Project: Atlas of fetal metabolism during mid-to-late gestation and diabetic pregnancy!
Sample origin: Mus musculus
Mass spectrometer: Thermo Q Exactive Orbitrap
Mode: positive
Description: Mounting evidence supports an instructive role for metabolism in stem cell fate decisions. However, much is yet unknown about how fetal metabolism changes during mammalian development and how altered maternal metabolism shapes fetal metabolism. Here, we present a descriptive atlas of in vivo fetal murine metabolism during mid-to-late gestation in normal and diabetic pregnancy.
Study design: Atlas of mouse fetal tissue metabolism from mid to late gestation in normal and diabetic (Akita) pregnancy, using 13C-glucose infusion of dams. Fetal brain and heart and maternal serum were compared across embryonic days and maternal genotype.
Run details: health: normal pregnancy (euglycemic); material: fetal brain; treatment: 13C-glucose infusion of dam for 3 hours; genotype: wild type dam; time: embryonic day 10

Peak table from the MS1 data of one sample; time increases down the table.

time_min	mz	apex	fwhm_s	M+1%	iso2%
20.59	292.907	7.6e3	127	-	-
20.59	328.909	5.1e3	36	-	-
20.59	198.097	4.4e3	18	-	-
20.65	484.893	5.5e3	106	-	-
20.65	116.002	4.1e3	25	-	-
20.71	168.946	4.6e4	178	-	-
20.71	133.097	8.2e3	208	-	-
20.71	274.935	4.8e3	57	-	-
20.76	218.948	2.4e4	158	-	-
20.76	437.896	4.5e3	46	-	-
20.83	228.950	1.3e4	158	-	-
20.83	180.964	9.3e3	151	-	-
20.83	137.025	5.0e3	81	-	-
20.83	226.107	4.9e3	35	-	-
20.83	176.128	4.7e3	35	-	-
20.83	384.219	4.7e3	43	-	-
20.88	212.053	1.8e4	36	-	-
20.88	162.076	8.8e3	221	-	-
20.94	142.948	3.2e4	178	-	-
20.94	340.914	1.7e4	171	-	-
20.94	406.886	7.9e3	158	-	-
20.94	308.090	7.4e3	165	-	-
21.01	212.074	2.2e4	42	-	-
21.01	296.925	2.2e4	174	-	-
21.06	212.117	1.6e4	32	-	-
21.06	254.063	5.4e3	130	-	-
21.06	100.039	4.0e3	56	-	-
21.12	264.933	7.0e3	151	-	-
21.12	222.920	6.4e3	137	-	-
21.12	232.117	4.9e3	49	-	-
21.18	173.128	1.4e4	234	-	-
21.18	184.961	1.2e4	155	-	-
21.18	164.091	7.6e3	214	-	-
21.18	242.999	5.9e3	141	-	-
21.18	447.345	5.2e3	82	-	-
21.24	212.063	3.2e4	14	-	-
21.24	212.014	2.9e4	32	-	-
21.24	142.005	2.7e4	158	-	-
21.24	321.911	7.6e3	144	-	-
21.24	274.958	5.7e3	134	-	-
21.30	203.006	1.3e4	151	-	-
21.30	362.896	1.0e4	151	-	-
21.30	223.954	1.0e4	151	-	-
21.30	300.922	9.8e3	154	-	-
21.30	306.927	6.8e3	144	-	-
21.30	251.200	4.8e3	49	-	-
21.30	161.050	4.3e3	28	-	-
21.30	124.043	4.2e3	18	-	-
21.36	212.177	3.9e4	21	-	-
21.36	218.182	8.7e3	231	-	-
21.36	222.946	7.5e3	155	-	-
21.36	342.169	6.7e3	137	-	-
21.36	360.901	6.1e3	35	-	-
21.36	201.123	5.9e3	135	-	-
21.41	143.039	1.2e5	255	-	-
21.41	294.055	6.8e3	151	-	-
21.41	278.927	6.8e3	130	-	-
21.41	106.972	6.1e3	148	-	-
21.41	139.075	5.7e3	152	-	-
21.41	284.196	5.6e3	38	-	-
21.41	220.924	5.4e3	120	-	-
21.41	214.939	5.2e3	105	-	-
21.41	201.148	4.8e3	28	-	-
21.47	165.067	1.8e4	183	-	-
21.47	217.006	5.4e3	77	-	-
21.47	221.023	4.2e3	28	-	-
21.53	212.115	2.0e4	28	-	-
21.53	212.078	1.4e4	99	-	-
21.53	298.921	6.0e3	137	-	-
21.53	137.081	4.2e3	25	-	-
21.59	212.105	5.3e4	220	-	-
21.59	250.993	2.5e4	164	-	-
21.59	279.092	5.1e3	67	-	-
21.59	101.060	4.7e3	21	-	-
21.65	199.995	2.8e4	155	-	-
21.65	163.029	2.0e4	221	-	-
21.65	203.993	1.0e4	144	-	-
21.65	140.021	6.2e3	151	-	-
21.65	206.138	5.3e3	77	-	-
21.70	225.122	5.7e3	155	-	-
21.70	207.072	5.1e3	101	-	-
21.70	151.086	4.1e3	38	-	-
21.77	217.949	1.1e4	141	-	-
21.77	260.997	9.6e3	151	-	-
21.77	154.086	5.0e3	21	-	-
21.77	116.107	4.9e3	101	-	-
21.82	219.982	3.7e4	158	-	-
21.82	180.044	3.1e4	196	-	-
21.82	125.038	1.3e4	190	-	-
21.82	224.941	5.3e3	88	-	-
21.82	227.163	4.9e3	35	-	-
21.88	157.028	1.2e4	176	-	-
21.88	124.041	1.2e4	187	-	-
21.88	359.921	1.0e4	148	-	-
21.88	277.957	8.9e3	154	-	-
21.88	337.939	8.9e3	141	-	-
21.88	216.047	8.4e3	148	-	-
21.88	156.990	4.0e3	21	-	-
21.94	164.066	1.5e5	193	-	-
21.94	174.000	2.4e4	161	-	-
21.94	95.040	1.2e4	169	-	-
21.94	245.019	1.0e4	151	-	-
21.94	143.048	8.9e3	180	-	-
21.94	218.984	8.6e3	144	-	-
21.94	201.972	7.4e3	148	-	-
21.94	162.070	7.1e3	162	-	-
21.94	180.086	6.4e3	148	-	-
21.94	384.904	6.4e3	144	-	-
21.94	360.901	5.7e3	35	-	-
21.94	200.950	5.7e3	137	-	-
21.94	118.050	5.2e3	158	-	-
21.94	253.966	5.1e3	63	-	-
21.94	188.024	5.1e3	52	-	-
21.94	176.128	4.8e3	56	-	-
22.00	119.039	1.2e5	207	-	-
22.00	197.016	7.6e4	171	-	-
22.00	195.982	3.6e4	161	-	-
22.00	212.131	3.0e4	21	-	-
22.00	198.000	3.0e4	178	-	-
22.00	178.968	1.7e4	148	-	-
22.00	251.977	1.6e4	167	-	-
22.00	198.961	1.2e4	151	-	-
22.00	269.003	1.1e4	147	-	-
22.00	174.013	8.4e3	137	-	-
22.00	219.971	8.3e3	137	-	-
22.00	102.013	7.6e3	169	-	-
22.00	190.143	7.5e3	217	-	-
22.00	142.051	6.9e3	151	-	-
22.00	281.969	6.6e3	126	-	-
22.00	94.065	5.2e3	183	-	-
22.00	100.039	5.2e3	28	-	-
22.06	212.059	5.3e4	60	-	-
22.06	129.091	8.1e3	224	-	-
22.06	259.962	7.9e3	141	-	-
22.06	118.005	7.4e3	148	-	-
22.06	282.924	6.1e3	126	-	-
22.06	299.955	5.1e3	95	-	-
22.06	208.154	4.4e3	66	-	-
22.06	101.071	4.4e3	35	-	-
22.11	196.966	1.3e4	158	-	-
22.11	335.905	4.2e3	35	-	-
22.17	247.982	1.8e4	141	-	-
22.17	139.029	1.2e4	194	-	-
22.17	199.979	1.0e4	144	-	-
22.17	165.070	7.2e3	165	-	-
22.17	256.982	6.7e3	87	-	-
22.17	258.928	6.0e3	148	-	-
22.17	304.986	4.9e3	73	-	-
22.17	279.092	4.8e3	28	-	-
22.17	182.028	4.4e3	38	-	-
22.23	273.959	4.5e4	167	-	-
22.23	274.993	2.2e4	167	-	-
22.23	162.045	1.2e4	214	-	-
22.23	180.002	9.0e3	151	-	-
22.23	196.117	7.5e3	201	-	-
22.23	271.089	6.4e3	130	-	-
22.23	100.024	5.9e3	155	-	-
22.29	121.019	2.6e4	204	-	-
22.29	173.016	2.5e4	161	-	-
22.29	212.072	2.1e4	24	-	-
22.29	195.977	1.7e4	150	-	-
22.29	274.943	1.5e4	161	-	-
22.29	159.007	6.3e3	180	-	-
22.29	304.954	5.7e3	77	-	-
22.29	201.123	5.5e3	38	-	-
22.29	101.060	4.2e3	28	-	-
22.34	282.972	1.5e4	154	-	-
22.34	233.967	1.3e4	161	-	-
22.34	192.159	5.7e3	204	-	-
22.34	175.989	5.4e3	116	-	-
22.34	137.080	4.1e3	17	-	-
22.40	139.018	1.3e5	186	-	-
22.40	215.973	1.9e4	148	-	-
22.40	120.023	1.6e4	217	-	-
22.40	156.002	1.2e4	148	-	-
22.40	325.959	8.7e3	141	-	-
22.40	403.936	7.6e3	141	-	-
22.40	155.990	6.8e3	148	-	-
22.40	145.097	6.5e3	207	-	-
22.40	277.972	6.0e3	31	-	-
22.40	263.960	5.3e3	91	-	-
22.40	127.112	5.3e3	105	-	-
22.46	182.023	6.0e4	210	-	-
22.46	143.030	7.9e3	197	-	-
22.46	148.096	7.1e3	214	-	-
22.52	123.040	1.0e5	193	-	-
22.52	141.050	5.8e4	179	-	-
22.52	82.014	6.7e3	162	-	-
22.52	223.050	5.7e3	158	-	-
22.52	122.096	4.8e3	28	-	-
22.58	166.046	9.4e4	214	12	16
22.58	212.175	4.3e4	21	-	-
22.58	140.997	1.7e4	207	-	-
22.58	197.008	1.7e4	140	-	-
22.58	96.957	1.5e4	154	-	-
22.58	223.985	9.3e3	112	-	-
22.58	188.941	8.4e3	155	-	-
22.58	220.919	7.8e3	141	-	-
22.58	312.999	7.3e3	141	-	-
22.58	88.058	6.2e3	201	-	-
